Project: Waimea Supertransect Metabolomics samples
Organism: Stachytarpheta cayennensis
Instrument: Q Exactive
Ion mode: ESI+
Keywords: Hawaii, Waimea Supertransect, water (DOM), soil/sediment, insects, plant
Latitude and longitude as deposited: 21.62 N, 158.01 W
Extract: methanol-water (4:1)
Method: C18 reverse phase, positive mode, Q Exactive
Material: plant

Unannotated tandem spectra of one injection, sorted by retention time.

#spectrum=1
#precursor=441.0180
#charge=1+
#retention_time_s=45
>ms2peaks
190.9860 = 100, 306.9967 = 84, 288.9862 = 80, 208.9965 = 51, 172.9756 = 48, 270.9753 = 20, 244.9967 = 15, 100.9913 = 14,
128.9859 = 12, 154.9649 = 10, 144.9810 = 9, 146.9960 = 8, 110.9754 = 7, 126.9702 = 7, 165.0067 = 6, 214.0024 = 5,
217.0024 = 4

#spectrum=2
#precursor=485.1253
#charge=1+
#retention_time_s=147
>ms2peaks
485.1240 = 100, 339.0684 = 22, 353.0843 = 12, 323.0738 = 6

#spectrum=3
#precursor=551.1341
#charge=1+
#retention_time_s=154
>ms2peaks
551.1324 = 100, 243.0238 = 67, 184.0108 = 24, 199.0345 = 15, 242.0165 = 8, 503.2054 = 7, 226.9908 = 7, 336.2106 = 7,
273.0928 = 7, 507.2096 = 7, 210.8437 = 6, 161.8614 = 6

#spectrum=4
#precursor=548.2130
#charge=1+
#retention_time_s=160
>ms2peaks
350.1416 = 100, 201.1270 = 31, 132.0113 = 19, 219.1384 = 12, 140.0683 = 10, 512.1946 = 5, 229.1221 = 5, 85.0290 = 4,
97.0292 = 4, 86.0065 = 3, 243.0830 = 3, 214.1000 = 3

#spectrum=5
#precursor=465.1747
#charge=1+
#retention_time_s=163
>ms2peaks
465.1726 = 100, 191.0315 = 16, 181.0492 = 12, 303.1210 = 9, 297.0955 = 7, 285.1095 = 7, 271.0937 = 6, 417.1524 = 3,
217.1224 = 3, 416.1478 = 2, 340.8914 = 2, 163.0363 = 2, 255.0992 = 2, 193.0744 = 2

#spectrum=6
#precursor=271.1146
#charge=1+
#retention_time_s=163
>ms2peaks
271.1148 = 100, 97.0287 = 37, 167.0279 = 25, 176.0337 = 22, 151.0390 = 20, 158.9961 = 11, 243.0169 = 9, 98.9754 = 9,
267.0171 = 6, 225.0070 = 5, 251.0494 = 4, 158.0232 = 4, 103.1173 = 4, 189.0060 = 4, 170.9967 = 3, 103.1248 = 3,
93.0180 = 3, 180.8103 = 3

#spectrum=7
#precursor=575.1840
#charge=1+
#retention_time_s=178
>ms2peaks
413.1414 = 100, 361.0887 = 40, 217.0468 = 31, 318.2863 = 5, 301.0705 = 5, 299.0961 = 5, 157.0453 = 5, 517.5737 = 5,
205.0471 = 5, 78.0592 = 4

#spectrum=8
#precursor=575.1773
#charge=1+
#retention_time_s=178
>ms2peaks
575.1739 = 100, 413.1409 = 17, 361.0883 = 12, 217.0472 = 10, 289.0677 = 3, 85.0290 = 3, 439.2314 = 2, 214.1309 = 2,
173.0583 = 2, 213.1288 = 2, 259.0569 = 2, 492.8426 = 2, 140.1510 = 1

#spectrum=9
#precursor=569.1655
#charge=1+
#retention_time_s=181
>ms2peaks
271.1300 = 100, 327.1198 = 77, 357.1306 = 69, 270.1219 = 50, 341.1353 = 50, 431.1677 = 43, 253.1193 = 36, 569.1675 = 21,
415.1707 = 19, 211.0959 = 15, 433.1821 = 15, 481.1535 = 15, 212.0998 = 13, 327.1560 = 6, 181.0499 = 6, 523.1821 = 6,
165.0913 = 5, 240.1118 = 5

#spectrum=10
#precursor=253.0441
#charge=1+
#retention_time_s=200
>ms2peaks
193.0494 = 100, 161.0232 = 72, 133.0284 = 17, 165.0543 = 9, 217.1224 = 5, 121.0650 = 5, 179.0338 = 4

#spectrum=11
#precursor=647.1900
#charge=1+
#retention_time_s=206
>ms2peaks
515.1527 = 100, 647.1891 = 63, 253.1806 = 11, 455.1965 = 8, 493.8408 = 6, 205.1590 = 6, 470.4783 = 5, 312.0844 = 5

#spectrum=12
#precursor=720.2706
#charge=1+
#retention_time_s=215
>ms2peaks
181.0493 = 100, 211.0962 = 31, 199.0598 = 15, 165.0908 = 12, 343.1026 = 6, 155.0701 = 6, 193.0857 = 5, 325.0917 = 4,
105.0702 = 4, 140.0478 = 3

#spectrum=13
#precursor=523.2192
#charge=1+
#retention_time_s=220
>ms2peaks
523.2149 = 100, 163.0751 = 45, 479.2251 = 33, 299.1295 = 25, 505.2036 = 25, 181.0490 = 20, 297.1117 = 11, 461.2158 = 10,
437.2159 = 7, 119.0859 = 6, 289.0529 = 6, 239.1070 = 5, 419.2037 = 5, 91.0549 = 3, 284.1040 = 3, 267.1015 = 3,
275.1606 = 3, 105.0706 = 3

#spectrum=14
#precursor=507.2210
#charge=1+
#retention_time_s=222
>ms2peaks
507.2206 = 100, 489.2067 = 54, 289.0528 = 42, 177.0550 = 22, 445.2180 = 21, 463.2298 = 12, 105.0701 = 8, 398.0108 = 7,
417.9415 = 7, 100.9003 = 6, 179.0028 = 6, 111.9648 = 6

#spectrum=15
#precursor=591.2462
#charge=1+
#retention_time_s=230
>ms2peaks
181.0494 = 100, 215.1429 = 40, 201.1266 = 20, 187.1490 = 10, 145.1014 = 10, 195.0654 = 9, 249.1479 = 6, 231.1393 = 6,
173.0962 = 6, 213.1280 = 6, 165.0546 = 5, 159.1169 = 5, 187.1123 = 5, 147.0808 = 4, 173.1329 = 4, 105.0706 = 4,
339.6562 = 3

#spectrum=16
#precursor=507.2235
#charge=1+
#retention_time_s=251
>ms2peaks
507.2195 = 100, 463.2287 = 27, 489.2111 = 19, 289.0513 = 15, 237.0386 = 11, 238.0426 = 9, 445.2164 = 7, 287.0375 = 6,
271.0443 = 4, 208.1663 = 4, 245.0643 = 4

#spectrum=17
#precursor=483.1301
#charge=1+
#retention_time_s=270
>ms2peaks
483.1267 = 100, 451.1001 = 45, 231.0265 = 42, 439.1370 = 21, 229.0475 = 20, 235.1692 = 10, 260.0663 = 8, 395.1474 = 8,
407.1091 = 6, 433.0919 = 6, 443.7968 = 5, 222.1541 = 4, 231.0630 = 4, 127.8718 = 4, 92.8911 = 4, 109.9985 = 4

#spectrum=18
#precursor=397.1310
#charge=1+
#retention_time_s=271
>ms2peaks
191.0701 = 100, 207.0650 = 76, 175.0387 = 45, 159.0439 = 44, 189.0544 = 31, 193.0494 = 30, 365.1006 = 26, 319.0958 = 23,
190.0620 = 15, 147.0439 = 15, 397.1292 = 11, 337.1072 = 11, 291.0998 = 9, 347.0917 = 8, 379.3127 = 7, 177.0545 = 7,
351.1226 = 7, 277.0862 = 6

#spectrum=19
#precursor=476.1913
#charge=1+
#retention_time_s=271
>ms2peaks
207.0650 = 100, 193.0495 = 28, 175.0388 = 27, 147.0439 = 11

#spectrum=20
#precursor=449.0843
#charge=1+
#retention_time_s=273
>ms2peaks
208.0683 = 100, 207.0650 = 89, 175.0386 = 42, 193.0496 = 40, 176.0416 = 35, 243.0262 = 32, 194.0528 = 32, 148.0473 = 11,
147.0441 = 10, 405.0952 = 9, 244.0338 = 7, 165.0549 = 6, 309.9111 = 6, 310.1159 = 6, 403.7113 = 6, 222.1014 = 5,
449.0818 = 5, 126.9625 = 5

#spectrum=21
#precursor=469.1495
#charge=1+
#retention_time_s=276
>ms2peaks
469.1480 = 100, 245.0781 = 50, 229.0470 = 29, 451.1349 = 19, 437.1208 = 19, 405.0937 = 16, 217.0829 = 15, 231.0624 = 13,
199.0365 = 12, 198.0290 = 12, 213.0528 = 10, 309.8684 = 7, 263.0899 = 7, 419.1083 = 6, 377.0993 = 6, 409.1257 = 6,
191.0701 = 5

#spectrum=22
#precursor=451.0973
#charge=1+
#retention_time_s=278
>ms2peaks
229.0469 = 100, 245.0421 = 71, 451.0933 = 55, 202.0596 = 48, 319.0943 = 31, 407.1088 = 19, 419.1106 = 19, 379.1141 = 17,
246.0503 = 16, 178.8295 = 8, 245.0792 = 7, 214.0228 = 7, 217.0469 = 7, 213.0170 = 6, 207.0641 = 6, 173.8505 = 5,
211.0436 = 5, 135.9691 = 5

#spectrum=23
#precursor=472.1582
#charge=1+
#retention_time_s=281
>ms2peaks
207.0651 = 100, 175.0391 = 31, 193.0495 = 28, 147.0438 = 13, 165.0547 = 3

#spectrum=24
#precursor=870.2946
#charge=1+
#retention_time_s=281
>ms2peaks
337.1065 = 100, 309.1116 = 39, 207.0642 = 25, 231.0621 = 20, 252.1227 = 15, 199.0360 = 8, 193.0492 = 6, 232.0661 = 6,
277.0864 = 6, 249.0950 = 5, 175.0391 = 5, 491.9692 = 4, 574.4492 = 4, 314.2028 = 3, 532.5311 = 3, 125.1152 = 3,
216.2108 = 3, 90.9407 = 3

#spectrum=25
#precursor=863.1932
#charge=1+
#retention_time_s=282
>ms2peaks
245.0209 = 100, 229.0472 = 25, 545.1322 = 13, 407.0865 = 13, 451.0786 = 11, 451.1352 = 11, 587.1403 = 9, 267.0536 = 8,
436.7650 = 6, 190.8541 = 5, 82.0180 = 5, 169.0480 = 4, 97.1137 = 4

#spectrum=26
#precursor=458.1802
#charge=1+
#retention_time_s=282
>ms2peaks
337.1065 = 100, 309.1115 = 75, 207.0648 = 32, 175.0387 = 20, 193.0498 = 16, 249.0912 = 14, 221.0954 = 12, 277.0870 = 8,
147.0444 = 6, 281.1167 = 4, 259.0758 = 4, 291.1022 = 3

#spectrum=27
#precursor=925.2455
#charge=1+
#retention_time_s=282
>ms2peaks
513.1364 = 100, 229.0467 = 34, 275.0522 = 17, 261.0737 = 7, 391.1155 = 6, 495.1242 = 5, 481.1114 = 4, 257.0411 = 3

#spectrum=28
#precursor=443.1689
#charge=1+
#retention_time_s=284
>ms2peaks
235.0939 = 100, 443.1676 = 84, 205.0491 = 29, 231.0627 = 19, 177.0547 = 9, 199.0362 = 5, 173.0234 = 4, 203.0672 = 3

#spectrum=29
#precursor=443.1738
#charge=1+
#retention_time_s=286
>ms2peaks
235.0938 = 100, 443.1687 = 19, 231.0629 = 17, 393.0936 = 9, 199.0362 = 7, 205.0497 = 6, 319.0597 = 4, 379.0814 = 4,
203.0678 = 4, 361.0702 = 3, 351.0861 = 3

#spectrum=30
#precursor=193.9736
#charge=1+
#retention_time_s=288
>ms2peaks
148.0472 = 100, 176.0422 = 36, 135.0439 = 31, 166.0579 = 29, 120.0524 = 14, 147.0438 = 12, 92.0580 = 10, 130.0166 = 6,
141.0196 = 4, 152.9468 = 4, 119.0490 = 4, 150.0251 = 4, 107.0498 = 4, 91.0546 = 4, 106.0731 = 3, 111.9684 = 3,
154.0216 = 3, 165.0542 = 3

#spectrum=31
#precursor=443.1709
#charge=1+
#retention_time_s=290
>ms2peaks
235.0939 = 100, 205.0491 = 33, 231.0628 = 11, 173.0238 = 8, 177.0545 = 8, 443.1669 = 7, 199.0364 = 6, 203.0332 = 6,
191.0343 = 4, 90.9773 = 3, 347.2867 = 3

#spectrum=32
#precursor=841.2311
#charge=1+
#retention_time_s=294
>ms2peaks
260.0651 = 100, 229.0470 = 65, 245.0428 = 11, 502.1856 = 8, 816.7003 = 7, 722.1738 = 7, 629.9177 = 7, 443.7062 = 7,
682.5216 = 6, 498.3446 = 6, 432.6934 = 6, 119.9622 = 6, 128.8561 = 5, 114.0832 = 5

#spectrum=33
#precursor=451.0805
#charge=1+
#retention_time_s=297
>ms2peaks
207.0649 = 100, 208.0687 = 66, 175.0389 = 57, 231.0257 = 49, 193.0494 = 43, 147.0441 = 28, 213.1273 = 20, 194.0524 = 14,
165.0551 = 10, 176.0421 = 8, 245.0781 = 7, 194.2384 = 7, 309.8676 = 7, 255.1389 = 7, 163.0363 = 6, 119.0491 = 6,
271.7742 = 6, 182.8005 = 5

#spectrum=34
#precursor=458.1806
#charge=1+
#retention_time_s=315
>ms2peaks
207.0649 = 100, 175.0389 = 64, 193.0494 = 59, 147.0439 = 25, 413.1221 = 15, 249.0785 = 9, 303.0657 = 7, 326.1252 = 6,
406.8175 = 6, 81.0702 = 6, 121.9277 = 5

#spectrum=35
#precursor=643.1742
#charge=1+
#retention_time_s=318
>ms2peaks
231.0625 = 100, 199.0365 = 42, 229.0468 = 29, 213.0525 = 14, 203.0685 = 11, 437.1234 = 11, 628.5346 = 10, 231.0279 = 9,
437.1899 = 7, 632.8383 = 7, 198.1787 = 7, 169.1319 = 7, 80.9325 = 6

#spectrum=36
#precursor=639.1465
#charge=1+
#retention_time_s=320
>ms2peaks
229.0469 = 100, 228.0390 = 86, 227.0312 = 54, 433.0880 = 7

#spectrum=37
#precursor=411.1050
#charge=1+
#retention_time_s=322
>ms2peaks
205.0493 = 100, 191.0703 = 47, 206.0571 = 37, 189.0544 = 24, 191.0347 = 17, 159.0445 = 17, 173.0241 = 16, 379.0813 = 14,
319.0617 = 13, 291.0664 = 12, 219.0650 = 11, 187.0393 = 11, 335.0919 = 10, 351.0853 = 9, 347.0553 = 8, 177.0556 = 7,
207.0651 = 6, 145.0286 = 6

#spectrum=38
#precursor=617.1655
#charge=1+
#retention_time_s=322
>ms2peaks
205.0491 = 100, 335.0913 = 50, 207.0651 = 48, 206.0572 = 16, 379.0807 = 13, 173.0233 = 12, 191.0338 = 11, 319.0598 = 10,
175.0390 = 9, 347.0540 = 8, 275.0703 = 5, 301.0494 = 5, 307.0952 = 5, 247.0749 = 5, 223.8414 = 5, 351.0883 = 4,
244.0702 = 4

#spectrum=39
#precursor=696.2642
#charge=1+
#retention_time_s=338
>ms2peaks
207.0650 = 100, 193.0494 = 26, 175.0389 = 25, 147.0439 = 9, 363.0855 = 4

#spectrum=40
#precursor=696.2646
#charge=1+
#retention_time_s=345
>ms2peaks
207.0650 = 100, 175.0388 = 21, 193.0494 = 19, 147.0443 = 6, 363.0855 = 5

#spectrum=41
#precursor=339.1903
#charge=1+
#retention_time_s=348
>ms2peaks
339.1902 = 100, 321.1803 = 14, 269.1121 = 10, 135.9001 = 3, 100.9049 = 2

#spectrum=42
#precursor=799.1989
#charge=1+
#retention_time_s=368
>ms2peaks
389.0990 = 100, 229.0470 = 25, 227.0317 = 16, 228.0397 = 16, 115.1030 = 5, 322.7837 = 4, 126.1312 = 4

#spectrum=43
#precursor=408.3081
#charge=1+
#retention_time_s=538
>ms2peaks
81.0191 = 100, 250.1772 = 98, 94.0266 = 46, 266.1721 = 29, 150.0888 = 24, 178.1199 = 19, 164.1047 = 19, 206.1514 = 18,
221.1754 = 16, 136.0730 = 14, 192.1357 = 14, 108.0425 = 13, 248.1611 = 7, 397.7165 = 7, 309.8906 = 6, 160.0006 = 6,
87.0179 = 4

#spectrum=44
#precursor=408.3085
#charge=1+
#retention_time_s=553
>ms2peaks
250.1772 = 100, 81.0190 = 89, 94.0267 = 28, 150.0892 = 27, 178.1195 = 23, 192.1365 = 21, 164.1053 = 19, 266.1740 = 17,
221.1758 = 17, 206.1524 = 16, 122.0580 = 11, 108.0426 = 10, 136.0734 = 9, 236.1635 = 8, 248.1636 = 7, 362.3014 = 6,
204.8998 = 5, 174.1712 = 5

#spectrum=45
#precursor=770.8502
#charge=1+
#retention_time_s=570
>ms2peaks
226.9514 = 100, 158.9641 = 65, 90.9771 = 45, 362.9265 = 10, 226.9722 = 7, 430.9169 = 5, 679.8079 = 5, 743.5029 = 4,
221.9001 = 4

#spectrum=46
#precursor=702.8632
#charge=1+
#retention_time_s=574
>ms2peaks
226.9512 = 100, 158.9639 = 66, 90.9770 = 54, 362.9246 = 13

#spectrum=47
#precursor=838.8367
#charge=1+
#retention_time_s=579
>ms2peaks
226.9512 = 100, 158.9639 = 65, 90.9771 = 46, 362.9252 = 17, 430.9133 = 10, 309.9511 = 3

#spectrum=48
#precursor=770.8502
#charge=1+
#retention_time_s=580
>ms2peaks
226.9513 = 100, 158.9639 = 61, 90.9771 = 45, 362.9247 = 15, 294.9392 = 3, 430.9187 = 3

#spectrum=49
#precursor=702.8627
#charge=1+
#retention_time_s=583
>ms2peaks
226.9513 = 100, 158.9640 = 66, 90.9771 = 56, 362.9260 = 12, 294.9398 = 4

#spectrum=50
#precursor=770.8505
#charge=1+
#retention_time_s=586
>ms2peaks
226.9512 = 100, 158.9639 = 68, 90.9771 = 55, 362.9253 = 15, 430.9149 = 6

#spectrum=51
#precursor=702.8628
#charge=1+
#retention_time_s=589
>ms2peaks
226.9513 = 100, 158.9640 = 67, 90.9771 = 54, 362.9258 = 13

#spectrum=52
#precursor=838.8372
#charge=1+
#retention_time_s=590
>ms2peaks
226.9513 = 100, 158.9640 = 73, 90.9771 = 51, 362.9244 = 17, 430.9136 = 10, 294.9383 = 3

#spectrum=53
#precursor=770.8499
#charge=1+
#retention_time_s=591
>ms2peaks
226.9513 = 100, 158.9640 = 72, 90.9771 = 56, 362.9255 = 14, 430.9124 = 6

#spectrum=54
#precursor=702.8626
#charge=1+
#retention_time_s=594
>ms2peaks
226.9513 = 100, 158.9639 = 66, 90.9771 = 54, 362.9259 = 13, 294.9375 = 4

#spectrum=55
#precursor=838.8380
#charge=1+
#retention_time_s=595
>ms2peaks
226.9514 = 100, 158.9640 = 64, 90.9771 = 44, 362.9259 = 18, 430.9140 = 9, 294.9401 = 3

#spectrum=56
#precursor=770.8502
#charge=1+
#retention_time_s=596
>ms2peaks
226.9512 = 100, 158.9638 = 68, 90.9770 = 60, 362.9248 = 14, 430.9127 = 4

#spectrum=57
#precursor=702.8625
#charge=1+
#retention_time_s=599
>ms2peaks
226.9512 = 100, 158.9640 = 65, 90.9771 = 52, 362.9256 = 14

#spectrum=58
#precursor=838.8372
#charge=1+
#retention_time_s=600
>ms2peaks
226.9512 = 100, 158.9639 = 64, 90.9771 = 47, 362.9259 = 16, 430.9140 = 11, 294.9375 = 4

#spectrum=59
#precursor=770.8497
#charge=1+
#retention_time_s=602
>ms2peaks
226.9512 = 100, 158.9639 = 66, 90.9771 = 50, 362.9260 = 9, 430.9138 = 5

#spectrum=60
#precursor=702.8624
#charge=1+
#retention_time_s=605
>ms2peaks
226.9512 = 100, 158.9639 = 66, 90.9771 = 53, 362.9258 = 12

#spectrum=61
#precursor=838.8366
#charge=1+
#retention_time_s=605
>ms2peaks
226.9513 = 100, 158.9639 = 68, 90.9771 = 45, 362.9250 = 17, 430.9132 = 10

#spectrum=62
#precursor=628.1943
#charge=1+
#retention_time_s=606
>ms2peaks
355.0694 = 100, 285.0093 = 61, 223.0634 = 56, 299.0612 = 37, 225.0427 = 35, 91.0578 = 28, 371.1007 = 18, 359.0280 = 18,
268.9780 = 17, 281.0506 = 11, 149.0449 = 10, 227.0222 = 9, 429.0881 = 8, 167.0554 = 8, 341.0174 = 5, 373.0788 = 5,
283.0305 = 4, 297.0833 = 3

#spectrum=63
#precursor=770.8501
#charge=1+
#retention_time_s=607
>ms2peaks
226.9513 = 100, 158.9640 = 66, 90.9771 = 52, 362.9263 = 13, 430.9152 = 6, 294.9388 = 3

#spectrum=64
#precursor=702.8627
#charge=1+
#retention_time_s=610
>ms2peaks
226.9512 = 100, 158.9640 = 69, 90.9771 = 51, 362.9257 = 13

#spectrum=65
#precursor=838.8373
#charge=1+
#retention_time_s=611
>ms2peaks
226.9512 = 100, 158.9640 = 79, 90.9771 = 55, 362.9255 = 17, 430.9143 = 14

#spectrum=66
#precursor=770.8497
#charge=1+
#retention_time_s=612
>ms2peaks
226.9512 = 100, 158.9639 = 67, 90.9771 = 57, 362.9259 = 14, 430.9120 = 6, 294.9378 = 3

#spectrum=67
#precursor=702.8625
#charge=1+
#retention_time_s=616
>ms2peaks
226.9512 = 100, 158.9640 = 65, 90.9771 = 52, 362.9258 = 12, 294.9387 = 3

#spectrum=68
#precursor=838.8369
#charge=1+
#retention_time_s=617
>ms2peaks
226.9511 = 100, 158.9639 = 71, 90.9771 = 49, 362.9250 = 18, 430.9157 = 10, 294.9393 = 4

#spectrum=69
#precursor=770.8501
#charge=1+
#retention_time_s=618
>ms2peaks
226.9512 = 100, 158.9640 = 69, 90.9771 = 53, 362.9254 = 13, 430.9122 = 5, 294.9384 = 4

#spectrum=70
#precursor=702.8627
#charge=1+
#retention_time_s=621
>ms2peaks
226.9512 = 100, 158.9639 = 69, 90.9771 = 55, 362.9254 = 13, 294.9368 = 3

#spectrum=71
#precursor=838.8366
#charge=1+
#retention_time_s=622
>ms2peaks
226.9512 = 100, 158.9639 = 63, 90.9770 = 53, 362.9265 = 15, 430.9128 = 11

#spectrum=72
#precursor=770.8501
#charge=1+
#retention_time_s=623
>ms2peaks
226.9512 = 100, 158.9639 = 66, 90.9771 = 50, 362.9252 = 13, 430.9167 = 5

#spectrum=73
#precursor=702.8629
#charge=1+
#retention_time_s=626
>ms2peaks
226.9512 = 100, 158.9639 = 68, 90.9771 = 57, 362.9257 = 12, 294.9388 = 3

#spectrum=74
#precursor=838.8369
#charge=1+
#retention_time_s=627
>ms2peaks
226.9512 = 100, 158.9639 = 69, 90.9771 = 46, 362.9254 = 22, 430.9116 = 10
